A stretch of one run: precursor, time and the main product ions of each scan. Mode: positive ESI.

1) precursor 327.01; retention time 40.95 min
88.0767:5 98.9850:100 174.9928:50 251.0014:17

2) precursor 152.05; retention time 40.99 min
58.0663:11 59.0740:18 95.8932:1 152.0479:100

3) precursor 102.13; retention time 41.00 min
58.0662:2 59.0615:47 60.0649:3 74.0611:9 74.0975:13 102.1285:100

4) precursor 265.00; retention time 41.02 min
223.9777:45 241.9884:100 256.0042:32

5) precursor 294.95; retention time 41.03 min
51.6763:5 70.7910:5 86.7479:5 113.7051:6 128.9543:15 163.3911:7 184.0200:28 294.9528:100

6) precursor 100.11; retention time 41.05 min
55.0554:16 59.0615:100 60.0454:5 83.0865:35 100.1129:9

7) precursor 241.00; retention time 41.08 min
60.0455:4 213.9932:100 223.9777:53 232.0038:64

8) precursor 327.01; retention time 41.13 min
98.9851:100 174.9931:48 251.0016:17

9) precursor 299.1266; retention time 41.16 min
57.0711:5 88.0763:5 130.9390:46 161.1053:5 180.9098:5 187.0018:100 212.8884:4 243.0644:27 254.8811:7

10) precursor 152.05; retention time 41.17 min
58.0663:15 59.0741:18 152.0479:100

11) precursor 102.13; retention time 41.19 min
58.0661:3 59.0615:62 60.0455:3 60.0648:2 74.0611:5 74.0975:12 102.1286:100

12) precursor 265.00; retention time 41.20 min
223.9776:44 241.9883:100 256.0040:31

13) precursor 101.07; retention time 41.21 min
55.0554:6 59.0615:100 60.0455:4 74.0975:4 83.0865:9 101.0719:6

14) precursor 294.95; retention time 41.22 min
51.0392:3 59.0427:4 80.0368:4 88.0765:5 128.9544:23 135.0168:5 184.0207:19 206.9351:5 212.8889:7 221.1184:9 294.9530:100

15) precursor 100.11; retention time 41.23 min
55.0554:12 59.0615:100 60.0455:5 83.0865:20 100.1131:7

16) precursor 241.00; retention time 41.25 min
213.9933:100 223.9779:60 232.0041:57

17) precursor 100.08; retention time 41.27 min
55.0554:14 59.0615:100 60.0455:7 83.0865:33 100.0766:85

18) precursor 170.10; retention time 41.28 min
72.0455:35 83.0866:9 89.0720:78 92.0505:4 128.9547:4 170.0973:100

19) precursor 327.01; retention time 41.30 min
98.9851:100 174.9931:50 251.0010:17

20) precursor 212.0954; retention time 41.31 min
81.0710:2 88.0766:16 180.9723:2 212.0959:100

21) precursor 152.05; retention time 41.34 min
58.0663:11 59.0742:16 65.8820:2 75.9088:2 116.9825:2 152.0480:100

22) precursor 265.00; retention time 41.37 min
223.9776:45 241.9883:100 256.0040:32

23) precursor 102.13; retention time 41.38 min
58.0662:5 59.0615:83 60.0454:5 60.0648:6 74.0610:4 74.0975:13 102.1285:100

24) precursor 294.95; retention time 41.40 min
77.0593:5 128.9543:13 184.0199:11 294.9532:100

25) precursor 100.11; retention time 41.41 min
55.0553:7 59.0615:100 60.0456:5 83.0865:18 100.1128:6

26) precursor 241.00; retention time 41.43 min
213.9933:100 223.9779:58 232.0041:58

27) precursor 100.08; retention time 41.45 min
55.0555:8 59.0615:100 60.0455:6 83.0866:21 100.0766:65

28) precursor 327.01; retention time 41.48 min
88.0768:4 98.9851:100 174.9930:47 251.0012:22

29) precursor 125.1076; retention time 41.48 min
61.9076:2 69.0456:3 88.9058:2 111.0215:21 125.1080:100

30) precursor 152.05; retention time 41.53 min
58.0662:15 59.0741:16 76.0286:2 89.0605:3 93.0711:4 152.0479:100

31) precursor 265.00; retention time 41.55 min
223.9778:40 241.9884:100 256.0041:31

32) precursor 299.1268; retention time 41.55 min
130.9391:42 153.0146:6 187.0020:100 243.0650:18

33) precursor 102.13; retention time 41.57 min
58.0662:5 59.0615:97 60.0455:5 60.0648:5 74.0611:4 74.0975:13 102.1285:100

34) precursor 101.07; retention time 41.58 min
59.0615:100 60.0455:5 83.0865:5 101.0720:5

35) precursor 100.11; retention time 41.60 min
55.0554:5 59.0615:100 60.0455:4 83.0864:14

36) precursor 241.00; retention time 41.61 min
213.9932:100 223.9776:49 232.0039:62

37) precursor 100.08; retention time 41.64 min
55.0554:7 59.0615:100 60.0455:5 83.0865:16 100.0765:51

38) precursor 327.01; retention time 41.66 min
88.0764:4 98.9850:100 174.9928:45 251.0008:12

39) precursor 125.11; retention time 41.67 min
69.0457:2 94.1090:1 111.0212:18 119.0190:2 125.1080:100

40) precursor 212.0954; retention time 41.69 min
81.9607:2 88.0766:12 95.1319:2 212.0960:100

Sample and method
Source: Rhodospirillales_bacterium
Instrument: Q Exactive
Preparation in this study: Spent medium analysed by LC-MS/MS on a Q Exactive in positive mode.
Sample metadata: treatment: bacterial isolate incubation in plant exudates; method: Q Exactive, positive mode, LC-MS/MS; strain: URHD0017; material: spent medium
Dataset: Avena isolates exudates uptake
MassIVE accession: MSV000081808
